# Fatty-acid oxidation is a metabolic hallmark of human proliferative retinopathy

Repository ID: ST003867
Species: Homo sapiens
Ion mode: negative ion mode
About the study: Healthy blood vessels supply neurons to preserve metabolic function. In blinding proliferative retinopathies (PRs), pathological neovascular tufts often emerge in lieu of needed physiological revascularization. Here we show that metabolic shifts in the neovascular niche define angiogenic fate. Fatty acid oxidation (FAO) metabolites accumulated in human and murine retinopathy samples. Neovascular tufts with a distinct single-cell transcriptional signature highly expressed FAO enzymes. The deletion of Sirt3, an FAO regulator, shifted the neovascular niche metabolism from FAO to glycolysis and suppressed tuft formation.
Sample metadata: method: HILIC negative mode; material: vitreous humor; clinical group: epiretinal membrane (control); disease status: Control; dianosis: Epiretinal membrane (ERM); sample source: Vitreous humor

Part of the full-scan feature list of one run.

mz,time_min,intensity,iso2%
253.002,4.92,8.9e5,-
233.030,4.92,2.3e5,-
113.024,4.92,1.7e6,-
142.999,4.92,1.1e6,-
157.014,4.93,3.0e5,-
141.008,4.93,2.8e5,-
141.020,4.93,1.6e6,-
351.057,4.93,1.3e6,-
234.992,4.93,5.9e5,-
443.016,4.93,3.4e5,-
243.012,4.93,2.8e5,-
361.013,4.94,1.1e6,-
395.021,4.94,6.9e5,-
73.029,4.94,4.8e5,-
169.018,4.94,2.1e5,-
151.026,4.95,2.0e5,-
369.086,4.96,9.6e5,-
72.993,4.96,3.1e5,-
176.020,4.96,2.9e5,-
279.010,4.96,5.0e5,-
174.950,4.96,4.9e5,-
477.024,4.96,2.4e5,-
609.331,4.96,1.9e5,-
376.987,4.99,2.1e5,-
224.023,4.99,2.6e5,-
130.015,4.99,1.7e5,-
212.065,5.00,3.9e5,-
112.988,5.00,7.8e5,-
141.012,5.00,7.3e5,-
129.019,5.01,1.1e6,-
99.009,5.01,9.7e5,-
138.020,5.02,1.8e5,-
525.344,5.02,2.5e5,-
141.012,5.03,6.6e5,-
257.070,5.03,4.4e5,-
214.082,5.03,2.6e5,-
83.014,5.03,2.1e5,-
175.060,5.03,3.6e5,-
212.086,5.04,2.9e5,-
129.056,5.04,1.3e6,-
